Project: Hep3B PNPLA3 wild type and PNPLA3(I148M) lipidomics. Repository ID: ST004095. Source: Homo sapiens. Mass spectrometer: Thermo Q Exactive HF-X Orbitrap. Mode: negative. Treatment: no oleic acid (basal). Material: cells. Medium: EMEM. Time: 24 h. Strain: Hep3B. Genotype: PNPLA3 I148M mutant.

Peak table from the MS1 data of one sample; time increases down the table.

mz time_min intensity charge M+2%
302.8275 9.91 5.6e4 - -
1617.0244 9.93 9.3e4 - -
686.5103 9.93 4.2e4 - -
868.5325 9.94 2.4e5 1 -
754.4642 9.94 2.4e5 1 -
741.5275 9.94 7.7e4 - -
872.4677 9.94 7.3e4 - -
901.5062 9.94 6.8e4 - -
751.5234 9.94 6.4e4 - -
910.5051 9.94 5.4e4 - -
844.5244 9.94 3.9e4 - -
271.2279 9.94 3.8e4 - -
484.9998 9.96 7.5e4 - -
756.5186 9.96 5.7e4 - -
836.5445 9.97 3.4e5 1 20
664.4769 9.97 1.3e5 1 -
800.4737 9.97 1.1e5 - -
822.4521 9.97 9.3e4 - -
850.4845 9.97 8.3e4 - -
866.4507 9.97 6.8e4 - -
912.5580 9.97 6.0e4 - -
215.1285 9.97 4.1e4 - -
861.5426 9.99 3.0e5 - -
718.4828 9.99 1.5e5 - -
788.5146 9.99 8.4e4 - -
329.0327 9.99 8.0e4 - -
300.0964 9.99 7.0e4 - -
763.5626 10.00 3.3e5 1 -
749.6014 10.00 7.1e4 - -
816.4358 10.00 5.7e4 - -
870.5842 10.00 4.6e4 - -
264.9342 10.00 4.0e4 - -
780.4807 10.02 1.9e5 1 -
816.6074 10.02 9.9e4 - -
660.4608 10.02 6.7e4 - -
830.5947 10.02 5.7e4 - -
902.5831 10.02 4.7e4 - -
766.5625 10.02 4.4e4 - -
842.4511 10.02 4.2e4 - -
737.5770 10.03 6.2e4 - -
848.4679 10.05 7.9e4 - -
761.4990 10.05 7.3e4 - -
804.5030 10.05 6.4e4 - -
876.5027 10.05 4.2e4 - -
830.4950 10.06 1.4e5 - -
676.4924 10.06 1.1e5 1 -
529.3901 10.06 1.1e5 - -
1109.6943 10.06 6.3e4 - -
684.5417 10.06 4.7e4 - -
1096.4943 10.06 4.5e4 - -
862.5607 10.08 3.8e5 1 18
730.5482 10.08 2.5e5 1 -
954.5029 10.08 1.9e5 - -
759.5651 10.08 1.7e5 1 -
820.5146 10.08 1.7e5 - -
785.5353 10.08 1.0e5 - -
878.5796 10.08 6.7e4 - -
1513.0256 10.08 5.5e4 - -
736.5749 10.08 4.5e4 - -
1589.0630 10.09 8.3e4 - -
1581.0931 10.09 7.2e4 - -
1297.7616 10.09 6.9e4 - -
1068.6052 10.09 6.4e4 - -
769.5033 10.11 3.2e5 1 -
825.6394 10.11 1.2e5 - -
926.5923 10.11 1.1e5 - -
766.5288 10.11 1.1e5 - -
206.1358 10.11 8.8e4 - -
551.4798 10.11 6.3e4 - -
206.3873 10.11 5.8e4 - -
206.3920 10.11 4.1e4 - -
960.5201 10.12 2.8e5 1 -
845.5188 10.12 1.8e5 1 -
955.5067 10.12 1.1e5 - -
908.5074 10.12 8.7e4 - -
206.1416 10.12 8.5e4 - -
1022.4911 10.12 7.9e4 1 -
1538.0425 10.12 6.2e4 1 -
1604.0907 10.14 2.8e5 1 -
1023.6674 10.14 1.8e5 - -
814.5166 10.14 1.1e5 1 77
1672.0780 10.14 7.4e4 - -
1555.0757 10.14 5.4e4 - -
892.4847 10.14 4.5e4 - -
824.4540 10.15 2.6e5 1 -
1630.1069 10.15 1.3e5 1 64
1028.5081 10.15 8.9e4 - -
1848.2116 10.15 8.5e4 1 84
619.4666 10.15 6.8e4 - -
1607.1003 10.15 6.5e4 - -
817.6876 10.17 1.2e5 - -
986.5366 10.17 8.7e4 - -
938.5244 10.17 6.7e4 - -
1580.0900 10.17 6.7e4 - -
1022.6618 10.18 3.3e5 - -
1136.6547 10.18 1.8e5 1 -
841.5344 10.18 8.3e4 - -
1024.6707 10.18 5.9e4 - -
1556.0812 10.18 4.8e4 - -
499.4362 10.18 4.6e4 - -
830.5173 10.20 1.4e5 - -
1554.0719 10.20 6.6e4 - -
795.5186 10.21 2.2e5 1 -
791.5497 10.21 1.2e5 - -
715.5097 10.21 5.7e4 - -
895.5339 10.23 3.1e5 1 -
921.5516 10.23 1.1e5 - -
482.3357 10.23 7.0e4 - -
302.8309 10.23 6.4e4 - -
918.5482 10.24 3.3e5 1 -
1542.0563 10.26 2.0e5 1 70
1516.0375 10.26 2.0e5 1 -
854.5707 10.26 8.5e4 - -
869.5349 10.26 6.9e4 - -
216.8792 10.26 6.0e4 - -
1473.9890 10.27 1.7e5 1 52
736.1240 10.27 1.2e5 - -
703.5104 10.27 1.0e5 - -
823.5498 10.29 3.1e5 - -
872.4675 10.29 3.0e5 1 -
866.4491 10.29 1.8e5 1 -
742.3528 10.29 8.5e4 - -
1500.0031 10.30 2.1e5 1 58
1568.0713 10.30 9.6e4 - -
1518.0509 10.32 1.2e5 - -
762.6146 10.32 1.2e5 - -
1493.0423 10.32 9.0e4 - -
708.5185 10.32 8.4e4 - -
831.6468 10.32 8.2e4 - -
297.1622 10.33 6.7e4 - -
762.5955 10.34 3.9e5 1 -
927.5221 10.34 1.5e5 - -
762.8917 10.34 1.4e5 - -
815.5078 10.34 1.3e5 - -
1569.0726 10.34 1.1e5 - -
728.5238 10.34 9.9e4 - -
960.4541 10.34 9.0e4 - -
474.2854 10.34 7.5e4 - -
1480.0370 10.34 7.3e4 1 -
219.8783 10.34 6.0e4 - -
735.5821 10.36 1.9e5 - -
762.1252 10.36 1.4e5 - -
722.5879 10.36 1.0e5 - -
892.4648 10.38 2.5e5 1 -
768.6818 10.38 1.5e5 - -
756.4083 10.38 1.3e5 - -
876.4955 10.38 1.1e5 - -
728.6029 10.38 8.7e4 - -
1511.0334 10.38 8.4e4 - -
302.8334 10.38 8.3e4 - -
694.4817 10.38 7.7e4 - -
313.2385 10.38 6.8e4 - -
1526.0211 10.39 2.5e5 1 56
898.4820 10.39 2.5e5 1 -
798.5623 10.39 9.8e4 - -
302.8281 10.39 7.7e4 - -
1537.0468 10.40 1.1e5 - -
966.4696 10.40 8.1e4 - -
846.4694 10.40 7.2e4 - -
836.5390 10.40 5.8e4 - -
815.6517 10.42 3.2e5 1 -
508.4733 10.42 1.8e5 - -
846.5293 10.42 1.5e5 - -
773.6407 10.42 1.4e5 - -
727.6001 10.42 1.4e5 - -
1459.1505 10.42 1.1e5 - -
699.6174 10.43 1.9e5 1 -
823.6239 10.43 1.4e5 - -
571.4693 10.43 1.4e5 - -
544.4502 10.43 1.3e5 - -
919.5503 10.43 8.1e4 - -
926.5917 10.43 8.0e4 - -
951.5221 10.45 2.4e5 1 -
779.8434 10.45 9.5e4 - -
1019.5053 10.45 6.3e4 - -
971.4803 10.46 5.0e4 - -
848.5383 10.48 3.7e5 - -
859.5839 10.48 1.9e5 1 -
714.5527 10.48 1.7e5 1 -
795.5545 10.48 9.0e4 - -
737.5789 10.48 7.5e4 - -
780.4793 10.48 7.1e4 - -
694.4306 10.48 7.0e4 - -
773.1269 10.48 6.7e4 - -
295.2278 10.48 5.1e4 - -
953.5366 10.49 2.2e5 1 -
845.5978 10.49 1.7e5 - -
727.6454 10.49 1.7e5 - -
795.5883 10.49 1.5e5 - -
1094.6845 10.49 1.4e5 - -
796.5145 10.49 8.7e4 - -
773.9238 10.49 8.1e4 - -
903.4915 10.49 7.6e4 - -
833.5189 10.51 2.4e5 - -
893.5361 10.51 8.0e4 - -
767.3023 10.51 6.5e4 - -
895.5515 10.51 5.8e4 - -
794.5558 10.52 2.3e5 - -
856.5326 10.52 1.0e5 - -
271.0160 10.52 7.4e4 - -
